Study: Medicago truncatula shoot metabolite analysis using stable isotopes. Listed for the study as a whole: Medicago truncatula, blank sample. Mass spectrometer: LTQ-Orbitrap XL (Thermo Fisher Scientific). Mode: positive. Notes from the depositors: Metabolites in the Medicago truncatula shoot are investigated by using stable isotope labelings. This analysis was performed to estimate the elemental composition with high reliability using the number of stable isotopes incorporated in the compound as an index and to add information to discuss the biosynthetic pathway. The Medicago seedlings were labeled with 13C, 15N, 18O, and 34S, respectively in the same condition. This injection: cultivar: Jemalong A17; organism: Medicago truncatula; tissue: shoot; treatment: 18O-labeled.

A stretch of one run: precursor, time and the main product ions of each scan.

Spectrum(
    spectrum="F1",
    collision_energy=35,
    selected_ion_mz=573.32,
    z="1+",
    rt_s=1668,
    MZ=[199.13, 201.20, 213.24, 269.28, 271.29, 287.25, 289.38, 305.22, 306.66, 307.29, 325.05, 392.91, 499.28, 517.29, 519.14, 535.26, 536.56, 537.25, 552.99, 554.42, 555.09],
    height=[3, 7, 3, 22, 4, 44, 8, 99, 4, 16, 41, 5, 4, 11, 7, 16, 12, 33, 20, 25, 100]
)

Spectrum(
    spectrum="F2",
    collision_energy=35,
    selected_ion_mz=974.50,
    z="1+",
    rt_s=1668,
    MZ=[323.23, 377.65, 393.31, 395.50, 411.40, 421.22, 439.38, 457.13, 485.04, 502.92, 524.28, 567.27, 585.24, 603.15, 613.08, 615.33, 631.27, 649.05, 660.43, 661.29, 678.99, 695.63, 696.70, 762.74, 798.48, 824.85, 938.59, 956.39],
    height=[5, 6, 6, 7, 8, 13, 29, 100, 12, 24, 4, 16, 7, 22, 5, 9, 13, 63, 5, 5, 14, 12, 10, 4, 5, 13, 5, 6]
)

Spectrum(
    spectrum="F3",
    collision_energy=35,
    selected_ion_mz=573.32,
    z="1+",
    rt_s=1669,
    MZ=[165.11, 242.04, 287.47, 305.16, 306.22, 308.13, 325.20, 333.24, 349.26, 351.08, 375.29, 380.37, 415.45, 417.27, 503.30, 514.22, 519.11, 520.51, 521.19, 529.58, 535.09, 536.05, 538.29, 539.10, 542.26, 554.46, 555.53, 556.31],
    height=[14, 21, 28, 36, 40, 14, 26, 29, 19, 62, 59, 14, 20, 59, 18, 14, 14, 21, 83, 21, 16, 24, 47, 20, 48, 24, 100, 90]
)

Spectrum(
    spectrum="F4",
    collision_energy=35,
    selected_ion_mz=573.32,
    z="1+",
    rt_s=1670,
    MZ=[201.23, 213.32, 269.24, 271.40, 287.27, 289.27, 305.24, 306.19, 307.21, 324.49, 325.22, 392.99, 493.10, 499.31, 517.18, 519.23, 535.25, 536.42, 537.15, 552.51, 553.18, 554.31, 555.15],
    height=[10, 4, 22, 3, 40, 7, 97, 5, 20, 7, 32, 4, 5, 3, 9, 7, 14, 7, 34, 4, 12, 23, 100]
)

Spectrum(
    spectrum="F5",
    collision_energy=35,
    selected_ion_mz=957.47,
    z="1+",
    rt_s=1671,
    MZ=[444.40, 457.23, 527.67, 534.67, 537.59, 547.19, 551.71, 559.58, 565.06, 595.11, 674.37, 678.26, 708.63, 753.50, 756.33, 776.63, 787.52, 811.23, 824.48, 828.34, 845.15, 869.77, 895.60, 907.13, 913.72, 925.45, 937.26, 940.26],
    height=[20, 36, 41, 69, 40, 23, 29, 26, 39, 32, 22, 18, 24, 23, 36, 21, 31, 25, 26, 25, 28, 21, 31, 23, 74, 98, 36, 100]
)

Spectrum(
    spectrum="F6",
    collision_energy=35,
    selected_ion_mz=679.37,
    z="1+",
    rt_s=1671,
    MZ=[287.14, 289.16, 297.20, 329.28, 330.75, 331.41, 353.25, 377.31, 413.17, 415.19, 423.40, 439.30, 441.39, 457.35, 467.28, 484.91, 503.10, 556.29, 557.28, 575.14, 615.31, 633.33, 634.62, 635.38, 642.63, 643.34, 647.27, 661.05],
    height=[28, 34, 43, 7, 16, 22, 24, 7, 40, 7, 22, 26, 12, 71, 8, 36, 99, 47, 7, 7, 32, 47, 18, 70, 6, 9, 34, 100]
)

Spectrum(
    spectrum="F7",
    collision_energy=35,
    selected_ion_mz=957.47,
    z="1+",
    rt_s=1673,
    MZ=[319.22, 426.14, 443.03, 443.98, 457.48, 472.15, 478.21, 502.27, 567.03, 601.01, 636.54, 668.91, 677.66, 760.16, 769.71, 795.38, 824.29, 826.45, 828.42, 878.38, 895.59, 901.69, 913.63, 925.43, 937.65, 939.62],
    height=[25, 20, 19, 33, 65, 12, 38, 33, 11, 8, 40, 59, 15, 8, 15, 50, 51, 14, 25, 25, 55, 11, 69, 100, 9, 37]
)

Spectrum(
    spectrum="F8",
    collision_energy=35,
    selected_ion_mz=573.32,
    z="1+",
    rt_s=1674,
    MZ=[201.19, 269.37, 271.20, 287.17, 289.20, 305.18, 307.26, 323.32, 325.11, 365.32, 396.15, 397.32, 415.31, 499.17, 517.39, 519.32, 529.36, 535.34, 536.97, 553.17, 554.27, 555.11],
    height=[6, 19, 4, 20, 5, 44, 21, 3, 17, 30, 3, 3, 3, 5, 6, 4, 4, 10, 25, 13, 9, 100]
)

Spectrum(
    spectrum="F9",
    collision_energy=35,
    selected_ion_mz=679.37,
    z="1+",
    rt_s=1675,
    MZ=[203.29, 377.33, 395.26, 411.22, 421.25, 423.31, 439.27, 441.30, 457.27, 467.33, 484.51, 485.19, 502.49, 503.12, 556.34, 597.26, 615.29, 632.65, 633.27, 634.75, 635.38, 642.99, 647.28, 660.56, 661.20],
    height=[4, 6, 6, 8, 4, 14, 30, 6, 92, 6, 6, 28, 11, 100, 5, 6, 33, 8, 18, 3, 3, 13, 4, 10, 41]
)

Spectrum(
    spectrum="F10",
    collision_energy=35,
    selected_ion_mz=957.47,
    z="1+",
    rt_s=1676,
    MZ=[367.49, 373.08, 393.23, 409.23, 425.45, 443.29, 534.88, 536.46, 569.32, 583.07, 647.64, 744.34, 756.51, 781.75, 794.40, 795.23, 795.86, 816.94, 825.67, 834.52, 851.34, 868.72, 885.50, 895.16, 907.70, 913.24, 919.46, 938.78],
    height=[17, 23, 16, 16, 15, 100, 20, 18, 43, 33, 23, 33, 23, 23, 19, 38, 21, 36, 15, 35, 14, 54, 21, 36, 45, 42, 29, 25]
)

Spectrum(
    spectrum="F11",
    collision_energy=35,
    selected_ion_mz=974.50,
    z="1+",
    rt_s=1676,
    MZ=[393.41, 411.19, 421.19, 423.25, 439.21, 457.18, 485.20, 503.05, 519.32, 549.32, 567.06, 567.70, 569.24, 602.99, 612.73, 615.08, 631.32, 633.22, 649.18, 660.77, 677.28, 678.85, 695.49, 696.59, 781.01, 797.45, 824.66, 825.32],
    height=[6, 5, 7, 5, 24, 100, 17, 39, 12, 5, 15, 4, 6, 19, 5, 19, 11, 5, 42, 6, 4, 18, 52, 26, 5, 11, 12, 7]
)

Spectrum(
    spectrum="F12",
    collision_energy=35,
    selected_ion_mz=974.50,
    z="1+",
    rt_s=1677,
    MZ=[393.25, 395.38, 411.35, 413.41, 421.30, 439.26, 457.22, 485.26, 503.04, 553.16, 566.63, 567.26, 602.62, 603.22, 612.90, 615.03, 631.36, 633.08, 642.96, 649.00, 661.14, 678.95, 696.27, 697.58, 781.01, 806.81, 824.98],
    height=[4, 3, 5, 3, 5, 13, 100, 6, 31, 3, 4, 17, 4, 18, 9, 14, 14, 7, 3, 64, 5, 13, 3, 3, 4, 3, 14]
)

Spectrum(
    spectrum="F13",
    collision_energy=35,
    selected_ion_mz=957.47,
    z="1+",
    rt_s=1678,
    MZ=[404.57, 447.29, 451.41, 477.44, 506.58, 546.48, 565.41, 638.14, 647.52, 689.08, 691.49, 712.63, 749.67, 754.40, 760.41, 762.57, 789.30, 794.68, 802.41, 869.57, 871.97, 879.71, 911.95, 913.53, 924.97, 938.92, 939.72, 948.13],
    height=[28, 33, 73, 34, 22, 48, 22, 30, 20, 18, 26, 69, 28, 23, 23, 31, 23, 25, 49, 30, 26, 19, 50, 92, 100, 21, 37, 68]
)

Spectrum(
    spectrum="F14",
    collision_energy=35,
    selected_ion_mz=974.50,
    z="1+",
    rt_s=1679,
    MZ=[395.42, 411.21, 421.43, 439.33, 457.20, 485.12, 502.55, 503.16, 553.23, 567.19, 603.05, 612.58, 613.28, 615.12, 631.30, 632.95, 649.04, 660.59, 661.20, 678.50, 679.19, 695.60, 696.35, 697.44, 780.91, 824.34, 825.12, 827.15],
    height=[4, 5, 5, 18, 100, 8, 5, 27, 4, 19, 21, 6, 4, 16, 14, 6, 59, 5, 11, 5, 10, 9, 6, 12, 4, 4, 10, 6]
)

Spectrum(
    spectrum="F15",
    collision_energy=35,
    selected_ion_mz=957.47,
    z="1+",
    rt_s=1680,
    MZ=[382.13, 485.29, 515.80, 628.94, 647.28, 650.98, 674.23, 683.66, 719.30, 737.78, 760.81, 770.79, 776.28, 794.43, 795.85, 803.68, 818.68, 872.74, 888.24, 897.31, 905.32, 911.38, 913.18, 913.82, 921.05, 925.43, 937.11, 939.38],
    height=[11, 35, 23, 34, 23, 20, 52, 10, 18, 14, 22, 28, 21, 15, 19, 11, 20, 46, 44, 11, 15, 19, 100, 36, 13, 10, 22, 97]
)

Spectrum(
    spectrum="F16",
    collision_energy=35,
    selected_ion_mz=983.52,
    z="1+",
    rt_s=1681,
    MZ=[439.45, 457.30, 458.65, 459.42, 477.28, 478.34, 479.28, 617.33, 635.33, 636.33, 637.27, 643.23, 644.21, 645.25, 654.49, 655.20, 656.17, 656.98, 673.02, 674.10, 805.42, 818.86, 820.08, 821.16, 834.53, 835.18, 836.17, 837.23],
    height=[10, 18, 12, 30, 26, 11, 36, 12, 22, 13, 37, 12, 7, 10, 10, 42, 17, 37, 9, 7, 21, 15, 8, 7, 17, 78, 38, 100]
)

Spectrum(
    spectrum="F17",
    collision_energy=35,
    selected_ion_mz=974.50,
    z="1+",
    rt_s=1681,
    MZ=[304.99, 395.45, 439.48, 457.25, 485.10, 503.30, 593.37, 649.07, 661.06, 675.09, 679.04, 695.47, 696.57, 810.35, 817.22, 841.42, 955.12, 956.59],
    height=[6, 7, 11, 40, 4, 7, 3, 16, 3, 4, 4, 100, 59, 5, 7, 5, 3, 3]
)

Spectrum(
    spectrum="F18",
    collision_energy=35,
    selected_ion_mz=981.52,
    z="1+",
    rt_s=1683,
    MZ=[301.23, 302.26, 482.42, 525.43, 526.48, 527.34, 701.39, 702.42, 703.45, 801.43, 803.61, 804.50, 805.51, 861.47],
    height=[15, 6, 4, 11, 20, 4, 10, 26, 12, 4, 29, 100, 54, 8]
)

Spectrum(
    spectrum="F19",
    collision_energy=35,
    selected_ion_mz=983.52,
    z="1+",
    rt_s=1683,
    MZ=[439.51, 457.52, 458.75, 459.46, 477.31, 478.56, 479.38, 617.37, 635.16, 636.25, 637.25, 643.13, 644.15, 645.13, 655.14, 656.15, 657.07, 672.90, 673.84, 674.90, 804.44, 805.37, 806.47, 819.11, 820.90, 835.14, 836.21, 837.15],
    height=[8, 17, 19, 27, 26, 17, 33, 11, 19, 12, 40, 11, 7, 11, 43, 21, 32, 10, 7, 9, 10, 24, 8, 11, 10, 100, 60, 97]
)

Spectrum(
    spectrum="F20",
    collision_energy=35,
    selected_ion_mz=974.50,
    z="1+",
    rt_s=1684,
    MZ=[411.64, 457.18, 467.11, 503.20, 565.62, 602.84, 614.62, 615.23, 649.00, 660.36, 669.35, 678.91, 695.41, 696.44, 706.41, 771.06, 793.60, 812.60, 813.86, 829.57, 853.40, 872.32, 886.45, 915.48, 928.41, 929.50, 956.23, 957.26],
    height=[4, 30, 4, 6, 6, 6, 5, 9, 29, 3, 4, 10, 100, 57, 4, 6, 4, 3, 4, 5, 5, 4, 7, 7, 8, 4, 13, 5]
)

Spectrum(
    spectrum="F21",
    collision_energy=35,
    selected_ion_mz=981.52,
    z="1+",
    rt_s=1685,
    MZ=[301.28, 482.45, 507.36, 525.24, 526.50, 527.74, 642.89, 673.58, 701.45, 702.43, 703.37, 801.18, 803.38, 804.48, 805.43, 835.42, 861.39, 904.03, 937.46, 963.03],
    height=[13, 4, 5, 6, 9, 5, 3, 5, 14, 23, 7, 4, 25, 100, 59, 9, 8, 3, 4, 5]
)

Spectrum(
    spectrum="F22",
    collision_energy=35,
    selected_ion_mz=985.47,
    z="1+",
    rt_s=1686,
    MZ=[415.33, 439.44, 457.24, 459.32, 460.39, 479.32, 480.32, 503.12, 507.21, 637.23, 638.32, 644.96, 656.46, 657.11, 658.17, 679.14, 762.94, 773.16, 790.96, 802.83, 809.12, 820.95, 836.00, 837.18, 838.21, 839.18, 949.10, 967.00],
    height=[9, 8, 9, 24, 10, 30, 12, 7, 16, 32, 10, 13, 14, 36, 14, 8, 10, 13, 25, 8, 13, 9, 8, 100, 48, 18, 12, 15]
)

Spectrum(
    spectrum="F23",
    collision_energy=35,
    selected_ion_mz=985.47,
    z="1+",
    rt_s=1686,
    MZ=[351.02, 362.19, 445.22, 446.36, 447.31, 501.47, 507.46, 508.22, 509.52, 528.16, 645.81, 679.47, 680.56, 775.32, 794.38, 819.48, 825.61, 839.75, 840.76, 841.53, 884.56, 898.55, 923.54, 924.63, 966.34, 967.80, 968.62, 969.73],
    height=[14, 12, 41, 26, 14, 17, 68, 21, 22, 14, 16, 100, 20, 20, 12, 47, 28, 17, 14, 34, 15, 29, 59, 59, 20, 13, 19, 17]
)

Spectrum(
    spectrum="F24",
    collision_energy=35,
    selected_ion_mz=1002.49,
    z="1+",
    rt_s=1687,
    MZ=[331.42, 387.59, 415.26, 445.32, 469.14, 487.90, 489.32, 507.36, 548.46, 567.53, 634.53, 662.73, 663.67, 693.51, 695.57, 762.33, 823.49, 825.55, 826.68, 839.91, 913.70, 920.52, 924.07, 942.44, 958.46, 970.42, 983.70, 984.59],
    height=[12, 6, 9, 9, 9, 8, 32, 22, 12, 6, 7, 6, 8, 5, 12, 7, 12, 100, 81, 8, 5, 7, 6, 11, 13, 27, 18, 25]
)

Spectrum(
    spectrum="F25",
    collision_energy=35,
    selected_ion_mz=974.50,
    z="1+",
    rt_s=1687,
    MZ=[333.33, 393.32, 417.39, 448.42, 457.17, 509.35, 510.04, 520.57, 529.23, 567.17, 571.30, 585.58, 603.06, 613.36, 617.45, 633.14, 648.96, 695.53, 811.55, 812.34, 843.56, 853.07, 888.54, 930.30, 942.33, 955.40, 956.75, 957.57],
    height=[28, 31, 48, 66, 88, 100, 31, 32, 100, 67, 29, 45, 54, 26, 57, 56, 31, 84, 53, 45, 31, 37, 32, 33, 47, 32, 48, 40]
)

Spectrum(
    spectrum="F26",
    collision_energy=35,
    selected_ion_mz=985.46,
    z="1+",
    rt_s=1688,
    MZ=[331.28, 415.28, 439.32, 445.34, 457.27, 459.31, 464.96, 479.38, 503.09, 507.16, 508.14, 637.32, 657.03, 661.17, 745.01, 763.00, 773.13, 790.54, 791.24, 808.40, 809.10, 836.50, 837.41, 838.33, 839.40, 923.74, 949.20, 966.73],
    height=[17, 17, 14, 26, 30, 19, 15, 24, 27, 100, 18, 18, 30, 14, 18, 22, 42, 18, 88, 16, 33, 17, 71, 35, 14, 13, 39, 30]
)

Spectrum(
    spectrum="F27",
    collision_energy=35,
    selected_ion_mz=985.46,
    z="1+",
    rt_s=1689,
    MZ=[331.28, 415.37, 416.40, 445.23, 446.40, 507.30, 508.28, 509.38, 525.22, 527.43, 675.68, 677.33, 679.51, 680.62, 681.60, 822.99, 824.95, 839.64, 840.69, 842.33, 844.66, 923.57, 924.57, 925.66, 953.96, 954.69, 968.31, 971.58],
    height=[28, 22, 17, 17, 38, 31, 23, 36, 9, 11, 11, 17, 100, 69, 10, 20, 25, 30, 18, 11, 10, 58, 18, 34, 12, 12, 25, 15]
)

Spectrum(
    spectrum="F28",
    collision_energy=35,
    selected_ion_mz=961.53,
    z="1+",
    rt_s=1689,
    MZ=[284.21, 423.59, 440.55, 459.33, 507.46, 545.11, 579.29, 599.40, 611.33, 615.31, 617.21, 619.50, 634.97, 653.14, 701.67, 715.55, 781.01, 815.11, 815.86, 839.09, 871.40, 873.43, 878.25, 899.41, 915.01, 917.35, 929.45, 943.30],
    height=[8, 17, 9, 41, 7, 8, 10, 15, 7, 10, 63, 7, 70, 16, 7, 12, 14, 100, 21, 9, 11, 8, 7, 17, 7, 28, 16, 44]
)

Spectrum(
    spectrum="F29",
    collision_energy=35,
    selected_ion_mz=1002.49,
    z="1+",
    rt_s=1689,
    MZ=[329.57, 471.54, 489.32, 506.91, 547.45, 605.52, 663.73, 664.77, 693.53, 695.54, 696.56, 809.48, 825.44, 826.50, 839.64, 840.44, 857.50, 870.36, 899.69, 939.04, 941.47, 942.43, 956.57, 968.92, 970.28, 981.92, 983.50, 984.44],
    height=[13, 14, 54, 14, 30, 13, 18, 13, 17, 76, 20, 25, 91, 100, 20, 16, 14, 15, 15, 61, 90, 47, 13, 19, 47, 13, 28, 25]
)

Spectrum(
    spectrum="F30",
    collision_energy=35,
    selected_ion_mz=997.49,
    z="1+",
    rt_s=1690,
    MZ=[445.09, 506.93, 613.06, 629.17, 649.22, 689.34, 719.45, 731.30, 785.46, 802.82, 821.63, 834.73, 851.54, 863.41, 876.85, 933.22, 935.20, 936.65, 937.52, 947.33, 951.74, 953.45, 960.77, 965.09, 977.48, 978.54, 979.75, 982.18],
    height=[10, 21, 12, 13, 10, 38, 10, 10, 12, 11, 33, 27, 37, 10, 16, 17, 10, 17, 41, 17, 12, 100, 11, 20, 11, 16, 26, 17]
)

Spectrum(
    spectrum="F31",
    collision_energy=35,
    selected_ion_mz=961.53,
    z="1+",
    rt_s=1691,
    MZ=[421.45, 423.40, 439.33, 440.42, 441.43, 457.28, 458.63, 459.44, 579.37, 597.32, 599.37, 615.26, 616.50, 617.39, 621.11, 622.18, 623.20, 633.18, 634.90, 652.52, 653.24, 781.46, 797.05, 798.39, 799.15, 813.16, 814.64, 815.29],
    height=[11, 10, 10, 4, 29, 12, 13, 36, 9, 11, 19, 12, 18, 51, 3, 4, 13, 11, 63, 5, 6, 4, 5, 5, 11, 29, 70, 100]
)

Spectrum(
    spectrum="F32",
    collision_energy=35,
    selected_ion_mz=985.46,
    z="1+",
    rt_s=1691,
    MZ=[299.19, 300.24, 331.20, 332.16, 392.05, 415.33, 416.28, 427.10, 428.13, 445.22, 446.20, 447.24, 489.07, 490.15, 507.13, 508.30, 509.38, 526.31, 679.47, 805.46, 837.51, 838.45, 839.64, 850.84, 923.64, 925.02, 966.72, 967.73],
    height=[11, 7, 25, 7, 6, 25, 14, 17, 10, 37, 12, 5, 17, 16, 100, 50, 10, 7, 47, 7, 8, 49, 25, 7, 50, 7, 10, 6]
)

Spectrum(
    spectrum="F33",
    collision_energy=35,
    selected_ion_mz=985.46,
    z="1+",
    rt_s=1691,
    MZ=[299.39, 331.20, 415.30, 445.35, 446.46, 504.29, 507.25, 508.29, 509.23, 510.07, 526.77, 543.23, 657.27, 678.86, 679.52, 680.48, 720.05, 825.60, 839.57, 841.51, 855.75, 923.55, 924.76, 925.67, 942.53, 957.95, 967.55, 968.59],
    height=[15, 38, 14, 18, 16, 12, 43, 34, 31, 23, 13, 11, 11, 17, 100, 43, 15, 22, 39, 11, 11, 100, 47, 18, 13, 11, 11, 12]
)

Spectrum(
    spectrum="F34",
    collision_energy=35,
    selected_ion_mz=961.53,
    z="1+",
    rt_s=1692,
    MZ=[458.99, 503.56, 558.79, 568.72, 598.13, 599.27, 617.27, 618.42, 623.32, 676.03, 681.68, 686.22, 688.77, 707.36, 709.30, 746.25, 778.40, 782.22, 799.65, 800.44, 815.10, 816.22, 825.39, 844.54, 917.36, 918.53, 942.40, 944.61],
    height=[37, 60, 36, 40, 63, 35, 58, 66, 30, 35, 45, 34, 28, 34, 31, 32, 67, 58, 30, 31, 38, 100, 39, 30, 80, 79, 29, 48]
)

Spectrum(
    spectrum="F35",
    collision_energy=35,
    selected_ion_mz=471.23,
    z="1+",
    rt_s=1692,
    MZ=[166.59, 222.84, 231.18, 249.24, 267.21, 309.07, 325.09, 326.99, 341.27, 345.04, 363.12, 367.28, 379.08, 380.49, 381.09, 390.35, 396.93, 414.84, 425.22, 427.20, 430.30, 435.31, 439.27, 452.28, 453.09, 455.09, 461.63, 462.43],
    height=[13, 49, 9, 13, 7, 8, 9, 10, 7, 14, 29, 10, 16, 7, 50, 7, 32, 12, 15, 34, 11, 13, 10, 18, 100, 10, 11, 7]
)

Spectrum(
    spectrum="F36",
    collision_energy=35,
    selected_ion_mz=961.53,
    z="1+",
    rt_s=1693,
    MZ=[421.22, 423.44, 439.19, 441.36, 457.26, 458.75, 459.39, 579.38, 597.31, 598.69, 599.49, 615.27, 616.58, 617.26, 623.19, 633.02, 634.31, 635.12, 652.85, 799.08, 813.15, 814.27, 815.22],
    height=[6, 7, 8, 19, 7, 12, 24, 7, 8, 5, 13, 12, 12, 38, 9, 8, 17, 35, 9, 7, 24, 21, 100]
)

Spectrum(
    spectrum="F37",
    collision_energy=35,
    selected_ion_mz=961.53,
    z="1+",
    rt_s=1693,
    MZ=[324.44, 398.42, 441.37, 459.34, 460.31, 617.07, 617.92, 618.63, 636.18, 653.75, 676.99, 688.52, 745.43, 781.94, 784.35, 786.16, 799.56, 813.18, 814.76, 815.43, 816.16, 875.91, 911.30, 916.44, 918.46, 930.25, 935.86, 944.32],
    height=[16, 18, 21, 60, 17, 53, 20, 18, 100, 32, 21, 19, 16, 48, 22, 28, 17, 21, 96, 33, 39, 26, 17, 19, 51, 24, 18, 85]
)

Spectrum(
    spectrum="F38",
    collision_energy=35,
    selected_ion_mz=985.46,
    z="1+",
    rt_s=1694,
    MZ=[331.29, 332.30, 415.38, 416.39, 427.31, 428.17, 445.38, 446.19, 463.55, 489.34, 490.25, 507.20, 508.25, 676.01, 676.69, 677.55, 679.64, 804.50, 809.60, 838.00, 838.74, 839.51, 862.31, 923.60, 941.35, 963.83, 966.22, 967.50],
    height=[24, 18, 18, 27, 9, 7, 42, 13, 6, 22, 6, 100, 40, 21, 8, 10, 52, 6, 9, 6, 32, 14, 6, 60, 14, 11, 6, 12]
)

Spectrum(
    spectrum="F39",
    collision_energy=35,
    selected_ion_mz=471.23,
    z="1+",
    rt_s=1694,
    MZ=[166.88, 198.77, 209.15, 222.99, 231.18, 249.16, 255.31, 271.21, 315.23, 337.38, 349.22, 363.12, 379.22, 380.75, 381.39, 396.76, 397.38, 407.37, 410.74, 414.87, 425.45, 427.32, 435.06, 441.31, 451.33, 453.06, 454.22, 462.06],
    height=[7, 6, 7, 23, 8, 13, 5, 5, 5, 7, 5, 18, 15, 19, 9, 22, 29, 6, 7, 13, 13, 38, 17, 7, 8, 100, 10, 10]
)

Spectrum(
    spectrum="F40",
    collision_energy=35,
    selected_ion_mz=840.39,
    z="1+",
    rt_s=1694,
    MZ=[248.09, 249.09, 273.08, 299.02, 303.09, 305.17, 321.21, 322.22, 338.98, 340.17, 356.37, 357.11, 425.09, 443.12, 461.11, 479.03, 486.14, 496.90, 569.12, 586.69, 624.04, 795.58, 796.44, 807.50, 814.69, 821.47, 822.44, 823.22],
    height=[9, 15, 8, 19, 16, 16, 49, 7, 44, 9, 21, 28, 13, 35, 100, 59, 15, 15, 15, 11, 10, 27, 16, 13, 8, 13, 15, 9]
)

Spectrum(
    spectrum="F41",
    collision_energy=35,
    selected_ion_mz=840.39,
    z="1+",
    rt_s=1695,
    MZ=[249.13, 299.04, 303.00, 305.12, 319.23, 321.07, 322.91, 337.12, 339.11, 340.22, 342.12, 355.03, 356.96, 425.12, 442.11, 443.05, 460.38, 461.08, 478.43, 479.15, 486.04, 496.82, 551.24, 568.87, 586.92, 812.55, 815.06, 820.47],
    height=[12, 13, 17, 19, 9, 37, 10, 8, 38, 11, 9, 10, 53, 12, 9, 29, 12, 100, 18, 44, 17, 21, 11, 7, 19, 9, 8, 10]
)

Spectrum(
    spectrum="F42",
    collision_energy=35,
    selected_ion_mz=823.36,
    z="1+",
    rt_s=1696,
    MZ=[343.27, 381.28, 401.09, 447.30, 467.03, 555.34, 569.32, 575.63, 613.33, 638.36, 679.43, 737.53, 753.09, 759.72, 761.46, 777.47, 779.46, 781.56, 787.37, 794.21, 803.47, 805.21],
    height=[6, 4, 5, 3, 4, 4, 6, 5, 6, 3, 3, 8, 5, 4, 5, 6, 100, 4, 3, 5, 11, 20]
)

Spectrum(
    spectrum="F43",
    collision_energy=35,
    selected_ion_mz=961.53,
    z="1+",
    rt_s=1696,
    MZ=[401.30, 411.50, 455.78, 464.99, 477.31, 503.44, 579.50, 602.56, 724.51, 760.16, 763.42, 779.32, 785.53, 797.25, 815.36, 817.87, 824.27, 873.41, 875.39, 895.59, 899.53, 902.37, 909.28, 915.57, 917.35, 929.42, 942.68, 943.48],
    height=[14, 14, 20, 13, 13, 20, 14, 21, 14, 15, 16, 17, 25, 15, 26, 14, 19, 19, 18, 17, 15, 15, 37, 31, 100, 32, 13, 16]
)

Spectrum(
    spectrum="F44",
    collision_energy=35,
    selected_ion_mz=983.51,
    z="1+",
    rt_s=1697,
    MZ=[299.28, 331.20, 415.32, 427.34, 445.21, 452.42, 488.83, 507.17, 508.18, 525.26, 673.48, 675.51, 676.58, 717.47, 742.38, 759.20, 773.28, 790.52, 801.34, 805.29, 837.40, 907.42, 920.49, 937.56, 938.86, 939.54, 951.28, 965.51],
    height=[16, 38, 20, 13, 87, 11, 38, 86, 10, 11, 10, 18, 11, 11, 12, 15, 10, 15, 15, 12, 100, 11, 20, 13, 26, 21, 18, 43]
)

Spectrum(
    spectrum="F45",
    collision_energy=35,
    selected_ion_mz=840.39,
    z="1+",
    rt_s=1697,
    MZ=[248.97, 273.12, 297.25, 298.90, 303.29, 305.25, 317.22, 321.15, 339.08, 340.18, 342.14, 356.97, 425.04, 443.07, 444.06, 460.95, 478.88, 485.81, 496.76, 517.27, 568.88, 604.51, 794.60, 795.57, 797.42, 820.44, 821.38, 822.49],
    height=[12, 10, 8, 11, 15, 18, 8, 37, 45, 13, 7, 43, 24, 51, 9, 100, 85, 8, 13, 7, 10, 8, 10, 7, 7, 20, 11, 10]
)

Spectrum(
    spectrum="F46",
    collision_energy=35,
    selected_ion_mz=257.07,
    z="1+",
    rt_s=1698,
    MZ=[94.94, 121.07, 131.10, 136.99, 138.13, 141.11, 147.09, 159.05, 161.10, 162.16, 165.16, 169.17, 171.14, 173.17, 183.15, 189.18, 197.02, 198.56, 201.11, 212.33, 214.81, 215.93, 227.09, 229.13, 239.23, 240.12, 241.98, 257.14],
    height=[2, 9, 3, 49, 2, 2, 19, 2, 3, 2, 2, 3, 3, 3, 2, 10, 2, 2, 5, 3, 5, 2, 4, 7, 20, 3, 2, 100]
)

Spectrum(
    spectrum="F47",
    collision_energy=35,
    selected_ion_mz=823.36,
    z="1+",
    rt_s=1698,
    MZ=[321.34, 503.28, 509.26, 511.54, 569.11, 571.18, 575.35, 589.52, 613.34, 627.58, 661.27, 661.95, 681.82, 691.30, 699.31, 733.65, 737.55, 741.19, 752.53, 755.59, 761.47, 779.38, 780.78, 791.16, 802.82, 805.05],
    height=[4, 5, 3, 4, 12, 4, 5, 6, 4, 3, 4, 4, 3, 4, 4, 3, 9, 4, 4, 4, 3, 100, 11, 5, 4, 9]
)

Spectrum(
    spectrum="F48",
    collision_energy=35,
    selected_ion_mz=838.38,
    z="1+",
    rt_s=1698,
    MZ=[247.03, 273.22, 284.90, 299.18, 303.07, 305.23, 319.03, 321.17, 336.94, 338.50, 339.15, 340.17, 356.92, 424.84, 443.20, 460.94, 461.67, 478.89, 486.13, 496.96, 549.28, 646.21, 675.38, 676.65, 706.65, 794.18, 819.22, 820.52],
    height=[16, 19, 11, 12, 24, 15, 20, 32, 15, 14, 54, 11, 34, 14, 62, 100, 17, 43, 15, 25, 18, 12, 27, 17, 14, 51, 20, 13]
)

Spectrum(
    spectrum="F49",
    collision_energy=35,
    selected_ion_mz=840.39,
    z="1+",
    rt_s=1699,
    MZ=[289.20, 304.78, 317.17, 321.17, 322.30, 323.37, 338.99, 341.86, 345.36, 357.09, 442.60, 443.28, 461.15, 462.21, 478.98, 480.03, 485.38, 489.25, 569.24, 579.36, 605.95, 719.11, 750.13, 797.46, 806.81, 809.36, 821.70, 822.93],
    height=[13, 32, 16, 25, 13, 14, 63, 13, 16, 37, 14, 24, 100, 33, 39, 19, 17, 17, 13, 17, 14, 14, 14, 26, 28, 19, 15, 19]
)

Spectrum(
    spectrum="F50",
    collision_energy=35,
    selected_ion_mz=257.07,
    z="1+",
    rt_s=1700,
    MZ=[121.07, 122.91, 130.17, 137.02, 147.07, 161.17, 169.17, 171.13, 189.11, 191.11, 201.27, 211.25, 213.22, 215.16, 216.19, 227.22, 228.21, 229.19, 235.29, 235.98, 237.11, 238.23, 239.20, 240.17, 241.23, 243.34, 244.33, 257.18],
    height=[11, 4, 5, 36, 14, 5, 5, 5, 6, 5, 5, 6, 5, 13, 5, 9, 8, 8, 6, 6, 12, 17, 35, 12, 6, 4, 4, 100]
)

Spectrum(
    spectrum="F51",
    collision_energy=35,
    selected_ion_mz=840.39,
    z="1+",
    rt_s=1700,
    MZ=[248.23, 249.03, 272.97, 297.15, 299.06, 303.12, 305.12, 321.31, 339.01, 340.95, 356.81, 425.20, 442.48, 443.12, 461.04, 479.00, 486.16, 496.85, 517.64, 551.17, 587.00, 604.70, 678.58, 795.41, 804.29, 808.33, 821.62, 822.36],
    height=[11, 10, 17, 12, 10, 13, 35, 40, 51, 12, 49, 14, 17, 33, 100, 75, 23, 50, 11, 12, 23, 25, 11, 25, 16, 22, 17, 29]
)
